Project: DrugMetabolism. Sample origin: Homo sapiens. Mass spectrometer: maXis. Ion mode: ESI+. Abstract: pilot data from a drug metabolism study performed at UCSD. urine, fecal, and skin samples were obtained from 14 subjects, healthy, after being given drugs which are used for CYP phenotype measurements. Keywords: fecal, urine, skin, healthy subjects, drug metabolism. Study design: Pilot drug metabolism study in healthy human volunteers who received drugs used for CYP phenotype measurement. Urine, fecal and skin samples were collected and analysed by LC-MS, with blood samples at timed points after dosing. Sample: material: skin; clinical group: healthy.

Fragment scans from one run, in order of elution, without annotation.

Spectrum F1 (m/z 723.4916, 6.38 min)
(117.086, 7);
(175.130, 6);
(383.140, 7);
(439.204, 14);
(495.268, 32);
(496.271, 7);
(551.329, 32);
(552.335, 18);
(607.390, 60);
(608.394, 21);
(663.452, 100);
(664.459, 56);
(665.460, 15);
(685.435, 21)

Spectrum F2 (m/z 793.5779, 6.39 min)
(99.076, 28);
(101.092, 23);
(108.082, 35);
(115.073, 28);
(117.087, 59);
(137.105, 33);
(157.120, 23);
(166.127, 31);
(175.131, 100);
(204.154, 57);
(233.174, 96);
(262.196, 57);
(291.216, 52);
(483.355, 19)

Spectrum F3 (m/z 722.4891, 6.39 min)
(117.089, 4);
(383.143, 7);
(439.203, 12);
(495.268, 28);
(496.269, 10);
(551.329, 31);
(552.334, 16);
(607.393, 53);
(608.396, 18);
(663.454, 100);
(664.459, 51);
(665.458, 12);
(685.433, 13)

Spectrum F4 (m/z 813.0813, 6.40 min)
(115.070, 43);
(117.084, 34);
(175.129, 43);
(233.173, 39);
(389.252, 42);
(447.298, 62);
(505.335, 30);
(563.376, 35);
(652.583, 34);
(679.446, 37);
(737.490, 53);
(738.503, 30);
(809.611, 35);
(813.079, 100)

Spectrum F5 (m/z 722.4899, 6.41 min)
(383.139, 4);
(439.205, 12);
(495.267, 24);
(496.274, 6);
(551.329, 31);
(552.333, 11);
(607.391, 46);
(608.396, 13);
(663.454, 100);
(664.457, 46);
(665.459, 8);
(685.439, 9)

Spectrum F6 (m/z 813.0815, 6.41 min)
(87.042, 24);
(117.089, 29);
(186.123, 58);
(215.143, 32);
(244.168, 53);
(389.252, 31);
(447.288, 56);
(447.322, 27);
(503.320, 22);
(505.340, 22);
(621.415, 46);
(809.562, 24);
(809.601, 27);
(813.079, 100)

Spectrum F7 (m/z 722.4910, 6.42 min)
(383.141, 7);
(439.206, 11);
(495.266, 21);
(496.268, 9);
(551.329, 29);
(552.330, 12);
(607.391, 47);
(608.396, 17);
(663.454, 100);
(664.457, 48);
(665.465, 11);
(685.437, 10)

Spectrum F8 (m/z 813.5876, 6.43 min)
(157.102, 28);
(175.132, 29);
(215.145, 26);
(244.166, 44);
(274.185, 25);
(302.209, 39);
(505.335, 42);
(652.575, 29);
(663.460, 39);
(679.445, 34);
(737.489, 27);
(795.544, 33);
(811.630, 41);
(813.577, 100)

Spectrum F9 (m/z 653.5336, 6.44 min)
(108.085, 2);
(117.089, 3);
(281.248, 2);
(291.222, 2);
(302.304, 2);
(337.106, 20);
(337.676, 2);
(338.087, 2);
(394.343, 2);
(426.379, 2);
(631.454, 2);
(635.483, 2);
(651.558, 3);
(653.532, 100)

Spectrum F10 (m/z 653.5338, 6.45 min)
(125.135, 2);
(137.103, 4);
(157.126, 2);
(163.120, 2);
(191.130, 2);
(281.260, 3);
(337.106, 16);
(338.110, 3);
(339.119, 2);
(342.182, 2);
(411.363, 3);
(651.519, 3);
(651.631, 2);
(653.533, 100)

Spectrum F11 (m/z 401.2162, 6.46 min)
(124.998, 8);
(133.977, 6);
(163.076, 12);
(299.156, 7);
(326.977, 7);
(337.993, 13);
(352.680, 100);
(353.184, 13);
(353.677, 65);
(354.681, 6);
(379.002, 6);
(380.723, 8);
(392.225, 10);
(399.309, 21)

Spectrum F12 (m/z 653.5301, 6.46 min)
(108.080, 3);
(117.089, 3);
(157.123, 2);
(175.141, 2);
(307.195, 1);
(313.310, 2);
(337.106, 22);
(338.109, 6);
(389.249, 2);
(411.361, 2);
(632.639, 2);
(651.472, 3);
(651.510, 3);
(653.532, 100)

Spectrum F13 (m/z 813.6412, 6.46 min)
(175.146, 2);
(215.145, 4);
(233.172, 2);
(273.206, 2);
(284.267, 3);
(365.132, 2);
(505.338, 2);
(607.398, 3);
(663.452, 2);
(737.486, 4);
(809.686, 5);
(810.700, 3);
(811.630, 7);
(813.643, 100)

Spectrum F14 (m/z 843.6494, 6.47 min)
(147.056, 4);
(175.134, 4);
(664.623, 7);
(665.635, 5);
(682.632, 18);
(683.632, 6);
(839.656, 8);
(839.711, 7);
(840.669, 7);
(841.580, 6);
(841.704, 5);
(841.909, 6);
(842.100, 6);
(843.653, 100)

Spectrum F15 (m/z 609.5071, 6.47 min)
(85.061, 2);
(97.096, 2);
(108.083, 4);
(139.073, 2);
(141.126, 3);
(198.001, 2);
(241.203, 2);
(275.279, 2);
(281.250, 4);
(543.141, 3);
(607.397, 3);
(607.444, 3);
(607.526, 3);
(609.506, 100)

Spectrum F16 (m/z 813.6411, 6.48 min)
(117.090, 3);
(150.100, 2);
(151.090, 2);
(157.125, 2);
(273.185, 2);
(283.265, 3);
(699.987, 2);
(809.629, 2);
(809.685, 3);
(810.696, 5);
(811.345, 2);
(811.615, 7);
(811.668, 4);
(813.644, 100)

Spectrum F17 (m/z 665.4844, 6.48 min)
(108.082, 44);
(115.073, 21);
(117.088, 69);
(137.105, 24);
(166.126, 17);
(175.131, 57);
(233.174, 37);
(495.265, 60);
(496.268, 20);
(551.329, 71);
(552.333, 24);
(607.391, 72);
(608.392, 32);
(663.453, 100)

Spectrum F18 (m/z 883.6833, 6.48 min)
(217.104, 100);
(218.108, 22);
(219.109, 6);
(283.264, 20);
(284.266, 7);
(309.277, 4);
(879.737, 8);
(880.589, 4);
(881.578, 5);
(881.651, 10);
(883.685, 84)

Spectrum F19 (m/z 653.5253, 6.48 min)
(99.075, 3);
(137.103, 3);
(166.125, 3);
(209.145, 3);
(245.137, 3);
(307.266, 4);
(337.106, 64);
(338.107, 12);
(339.115, 3);
(411.365, 10);
(651.519, 4);
(651.558, 3);
(653.531, 100)

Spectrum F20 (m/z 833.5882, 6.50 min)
(115.071, 16);
(157.119, 20);
(173.078, 33);
(175.132, 21);
(206.140, 15);
(215.146, 22);
(233.177, 14);
(244.163, 16);
(283.263, 100);
(447.302, 21);
(829.547, 17);
(830.056, 14);
(830.554, 17);
(831.598, 14)

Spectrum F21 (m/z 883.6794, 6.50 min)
(217.105, 46);
(218.105, 11);
(283.263, 13);
(284.264, 6);
(285.271, 3);
(879.734, 4);
(880.238, 2);
(880.594, 3);
(880.653, 4);
(880.711, 5);
(881.091, 4);
(881.597, 5);
(881.673, 5);
(883.681, 100)

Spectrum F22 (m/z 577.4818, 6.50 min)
(85.097, 4);
(121.097, 5);
(133.098, 3);
(311.295, 3);
(324.680, 3);
(405.374, 3);
(459.948, 4);
(559.486, 3);
(562.560, 3);
(574.447, 3);
(574.488, 6);
(575.417, 12);
(575.473, 4);
(577.483, 100)

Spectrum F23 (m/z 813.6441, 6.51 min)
(175.135, 1);
(233.137, 1);
(283.275, 2);
(309.274, 1);
(337.102, 2);
(340.273, 1);
(437.188, 1);
(632.563, 1);
(696.743, 1);
(809.678, 3);
(810.683, 1);
(811.566, 1);
(811.629, 5);
(813.640, 100)

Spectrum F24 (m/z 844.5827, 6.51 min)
(87.040, 4);
(186.123, 5);
(244.163, 5);
(664.630, 5);
(679.445, 4);
(682.624, 6);
(683.638, 4);
(840.646, 8);
(840.695, 4);
(841.614, 6);
(841.661, 7);
(842.112, 5);
(842.584, 5);
(844.577, 100)

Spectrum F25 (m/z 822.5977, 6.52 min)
(99.077, 24);
(101.092, 32);
(108.082, 38);
(115.074, 46);
(117.088, 72);
(137.103, 25);
(166.126, 32);
(175.132, 100);
(204.154, 31);
(233.173, 65);
(262.193, 29);
(291.217, 33);
(291.720, 27);
(309.284, 24)

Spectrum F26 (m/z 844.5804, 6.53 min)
(117.086, 3);
(175.127, 3);
(215.149, 5);
(331.238, 3);
(505.343, 4);
(561.361, 3);
(563.374, 3);
(738.532, 2);
(840.657, 7);
(841.624, 2);
(841.905, 3);
(842.106, 8);
(842.600, 12);
(844.578, 100)

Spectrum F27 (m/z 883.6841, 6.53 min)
(99.078, 4);
(175.128, 4);
(217.106, 11);
(283.265, 19);
(284.265, 7);
(309.282, 7);
(310.284, 5);
(879.733, 7);
(880.593, 4);
(880.744, 4);
(881.098, 3);
(881.591, 4);
(881.674, 6);
(883.681, 100)

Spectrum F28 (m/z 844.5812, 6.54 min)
(215.147, 5);
(331.213, 2);
(337.116, 2);
(447.287, 2);
(840.665, 9);
(841.091, 3);
(841.542, 2);
(841.593, 4);
(841.662, 3);
(841.895, 3);
(842.092, 3);
(842.127, 3);
(842.594, 6);
(844.580, 100)

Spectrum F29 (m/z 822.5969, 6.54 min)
(99.076, 24);
(101.091, 26);
(108.083, 49);
(115.073, 27);
(117.088, 83);
(137.105, 49);
(157.120, 34);
(166.127, 31);
(175.132, 100);
(195.150, 28);
(204.153, 48);
(233.174, 68);
(262.200, 47);
(291.218, 51)

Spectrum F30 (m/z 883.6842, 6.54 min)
(217.105, 9);
(283.262, 13);
(302.711, 3);
(309.277, 4);
(310.283, 4);
(356.028, 3);
(443.278, 2);
(687.798, 3);
(844.579, 3);
(879.583, 2);
(879.724, 6);
(880.587, 4);
(881.070, 3);
(883.682, 100)
